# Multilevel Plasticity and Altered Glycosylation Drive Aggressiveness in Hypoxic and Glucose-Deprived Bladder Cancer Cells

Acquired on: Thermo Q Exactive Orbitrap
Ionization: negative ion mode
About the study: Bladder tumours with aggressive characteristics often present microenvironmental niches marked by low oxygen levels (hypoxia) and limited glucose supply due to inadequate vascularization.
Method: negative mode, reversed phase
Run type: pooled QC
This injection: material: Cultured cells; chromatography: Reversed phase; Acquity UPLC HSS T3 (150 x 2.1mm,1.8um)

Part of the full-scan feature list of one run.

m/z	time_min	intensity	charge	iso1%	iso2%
118.8988	9.96	4.8e4	-	-	-
455.2254	9.96	3.8e4	-	-	-
295.1899	9.99	1.6e5	-	-	-
312.1803	9.99	1.5e5	-	-	-
323.1906	9.99	7.7e4	-	-	-
133.0134	10.01	4.2e4	-	-	-
285.0089	10.05	5.3e4	-	-	-
602.3501	10.08	1.4e5	-	-	-
182.9628	10.08	3.7e4	-	-	-
112.9717	10.08	3.4e4	-	-	-
299.2601	10.08	3.3e4	-	-	-
187.0611	10.08	3.0e4	-	-	-
363.2109	10.10	3.0e5	-	-	-
395.2214	10.10	1.8e5	-	-	-
412.2118	10.10	1.7e5	-	-	-
230.1401	10.10	1.5e5	1	16	-
182.9968	10.10	8.6e4	-	-	-
183.0548	10.10	4.6e4	-	-	-
740.5280	10.10	3.2e4	-	-	-
323.2602	10.10	3.2e4	-	-	-
283.2439	10.12	3.3e5	-	-	-
511.2303	10.12	1.1e5	-	-	-
146.9712	10.12	3.1e4	-	-	-
150.0666	10.14	1.3e5	-	-	-
228.9901	10.14	3.8e4	-	-	-
338.1960	10.19	1.1e5	-	-	-
321.2056	10.19	9.5e4	-	-	-
349.2062	10.19	8.2e4	-	-	-
125.8992	10.19	7.6e4	-	-	-
348.9749	10.19	4.7e4	-	-	-
437.2146	10.19	4.6e4	-	-	-
116.9314	10.21	3.1e4	-	-	-
360.2404	10.21	3.0e4	-	-	-
375.2764	10.23	4.6e5	-	-	-
297.2443	10.23	3.1e5	1	18	-
764.5578	10.23	2.4e5	-	-	-
365.2473	10.23	1.9e5	-	-	-
140.9852	10.23	1.4e5	-	-	-
112.9921	10.23	1.3e5	-	-	-
183.0037	10.23	1.3e5	-	-	-
235.9956	10.23	1.3e5	-	-	-
816.5805	10.23	6.2e4	-	-	-
178.9935	10.23	5.3e4	-	-	-
403.2652	10.23	4.5e4	-	-	-
747.5220	10.23	4.3e4	-	-	-
196.9840	10.23	3.9e4	-	-	-
766.5711	10.23	3.6e4	-	-	-
158.0465	10.23	3.3e4	-	-	-
146.9712	10.23	3.0e4	-	-	-
257.9977	10.26	4.0e5	1	6	-
182.9758	10.26	1.4e5	-	-	-
737.5392	10.26	1.2e5	1	50	27
885.5527	10.26	1.2e5	1	60	-
182.9816	10.26	9.6e4	-	-	-
883.5379	10.26	6.7e4	1	48	-
172.0024	10.26	6.4e4	-	-	-
810.5686	10.26	5.8e4	1	38	-
281.2494	10.26	5.2e4	-	-	-
284.2685	10.26	4.8e4	-	-	-
524.9617	10.26	4.2e4	-	-	-
320.0596	10.26	4.2e4	-	-	-
876.5095	10.26	3.5e4	-	-	-
788.5250	10.26	3.4e4	-	-	-
203.0560	10.26	3.4e4	-	-	-
808.5567	10.26	3.2e4	-	-	-
146.0160	10.26	3.1e4	-	-	-
280.9838	10.26	2.9e4	-	-	-
388.2119	10.28	1.3e5	-	-	-
762.5415	10.28	5.1e4	-	-	-
800.5459	10.28	4.1e4	-	-	-
116.9233	10.28	3.3e4	-	-	-
109.0146	10.28	3.2e4	-	-	-
125.8992	10.30	6.9e4	-	-	-
159.9387	10.30	4.3e4	-	-	-
366.9856	10.32	1.3e5	-	-	-
112.9909	10.35	2.0e5	-	-	-
255.0103	10.35	4.7e4	-	-	-
106.9940	10.35	3.2e4	-	-	-
273.0211	10.37	9.0e4	-	-	-
294.9831	10.37	6.4e4	-	-	-
134.8842	10.39	1.9e5	-	-	-
112.9774	10.39	1.8e5	-	-	-
182.9734	10.39	1.6e5	-	-	-
299.2235	10.39	5.3e4	-	-	-
228.9742	10.39	2.9e4	-	-	-
299.1983	10.41	1.0e5	-	-	-
307.9948	10.41	9.6e4	-	-	-
116.9341	10.41	7.7e4	-	-	-
218.1035	10.41	6.5e4	-	-	-
367.2443	10.44	3.0e5	-	-	-
134.9037	10.44	2.6e5	-	-	-
134.8860	10.44	2.2e5	-	-	-
174.0362	10.44	1.7e5	-	-	-
134.8886	10.44	1.4e5	-	-	-
134.8896	10.44	1.0e5	-	-	-
136.8838	10.44	7.4e4	-	-	-
134.8982	10.44	7.4e4	-	-	-
443.2777	10.44	7.2e4	-	-	-
134.8516	10.44	7.0e4	-	-	-
133.0513	10.44	6.5e4	-	-	-
115.9265	10.44	5.1e4	-	-	-
501.9461	10.44	5.0e4	-	-	-
118.0223	10.44	4.4e4	-	-	-
141.9326	10.44	4.2e4	-	-	-
136.8854	10.44	4.1e4	-	-	-
134.8739	10.44	3.4e4	-	-	-
134.9020	10.46	2.5e5	1	12	-
183.0013	10.46	1.6e5	-	-	-
401.2920	10.46	1.6e5	-	-	-
146.9746	10.46	6.6e4	-	-	-
362.1945	10.46	4.7e4	-	-	-
145.0009	10.46	4.4e4	-	-	-
465.9877	10.46	3.5e4	-	-	-
125.9360	10.46	3.3e4	-	-	-
281.0998	10.46	3.1e4	-	-	-
225.0358	10.48	2.8e5	-	-	-
248.0158	10.48	7.2e4	-	-	-
248.9953	10.48	3.7e4	-	-	-
557.4551	10.48	3.4e4	-	-	-
132.8583	10.48	3.3e4	-	-	-
248.9497	10.48	3.0e4	-	-	-
241.2177	10.50	3.4e5	-	-	-
112.9922	10.50	1.8e5	-	-	-
146.0213	10.50	8.1e4	-	-	-
136.8815	10.50	6.5e4	-	-	-
146.9549	10.50	6.3e4	-	-	-
118.0076	10.50	4.7e4	-	-	-
115.9125	10.50	4.6e4	-	-	-
499.9490	10.50	4.4e4	-	-	-
141.9134	10.50	3.9e4	-	-	-
144.9809	10.50	3.9e4	-	-	-
125.9199	10.50	3.1e4	-	-	-
112.9786	10.52	2.0e5	-	-	-
146.0014	10.52	9.1e4	-	-	-
515.9612	10.52	3.3e4	-	-	-
146.0194	10.55	1.1e5	-	-	-
347.0131	10.55	7.3e4	-	-	-
268.0059	10.55	5.6e4	-	-	-
285.2443	10.55	5.0e4	-	-	-
467.9849	10.55	3.5e4	-	-	-
118.0108	10.55	2.9e4	-	-	-
112.9805	10.57	9.2e4	-	-	-
145.9947	10.57	8.6e4	-	-	-
160.0623	10.57	3.3e4	-	-	-
299.2601	10.59	7.8e4	-	-	-
535.9071	10.59	4.0e4	-	-	-
142.9232	10.61	3.6e5	-	-	-
112.9981	10.61	1.5e5	-	-	-
533.9100	10.61	3.9e4	-	-	-
293.1367	10.61	3.3e4	-	-	-
549.9230	10.61	3.1e4	-	-	-
329.2496	10.64	2.9e5	-	-	-
401.2921	10.64	1.6e5	-	-	-
391.2635	10.64	1.0e5	-	-	-
267.2337	10.66	3.6e5	1	19	-
551.3308	10.66	2.9e5	-	-	-
110.0067	10.66	3.1e4	-	-	-
222.0383	10.66	3.0e4	-	-	-
305.2495	10.70	3.9e5	-	-	-
734.5374	10.70	2.1e5	1	44	38
355.2653	10.70	1.9e5	-	-	-
169.8770	10.70	1.2e5	-	-	-
136.9961	10.70	1.0e5	-	-	-
744.5660	10.70	7.6e4	-	-	-
112.9718	10.70	4.9e4	-	-	-
134.8772	10.70	4.3e4	-	-	-
395.3905	10.73	7.3e4	-	-	-
133.0149	10.73	4.1e4	-	-	-
225.7962	10.73	3.6e4	-	-	-
513.9645	10.73	3.1e4	-	-	-
148.0256	10.73	3.0e4	-	-	-
200.0556	10.73	3.0e4	-	-	-
242.1767	10.75	1.5e5	-	-	-
112.9726	10.79	3.6e4	-	-	-
348.9447	10.79	3.3e4	-	-	-
116.9233	10.79	3.1e4	-	-	-
142.9232	10.81	5.1e5	-	-	-
577.3465	10.81	3.2e5	-	-	-
125.8993	10.81	1.3e5	-	-	-
79.9558	10.81	7.5e4	-	-	-
248.9634	10.81	4.6e4	-	-	-
198.8506	10.81	4.5e4	-	-	-
252.9945	10.81	3.8e4	-	-	-
170.9964	10.81	3.6e4	-	-	-
191.9843	10.81	3.3e4	-	-	-
93.0084	10.84	3.9e5	-	-	-
265.2613	10.84	2.4e5	-	-	-
265.1959	10.84	1.9e5	-	-	-
178.8150	10.84	8.1e4	-	-	-
176.8169	10.84	5.0e4	-	-	-
146.9709	10.84	4.1e4	-	-	-
267.0916	10.84	3.9e4	-	-	-
82.9708	10.84	3.7e4	-	-	-
181.0174	10.84	3.6e4	-	-	-
227.9740	10.86	2.7e5	-	-	-
402.2192	10.86	2.1e5	-	-	-
365.0744	10.86	1.3e5	-	-	-
194.8556	10.86	1.2e5	-	-	-
116.9311	10.86	8.1e4	-	-	-
124.9831	10.86	6.8e4	-	-	-
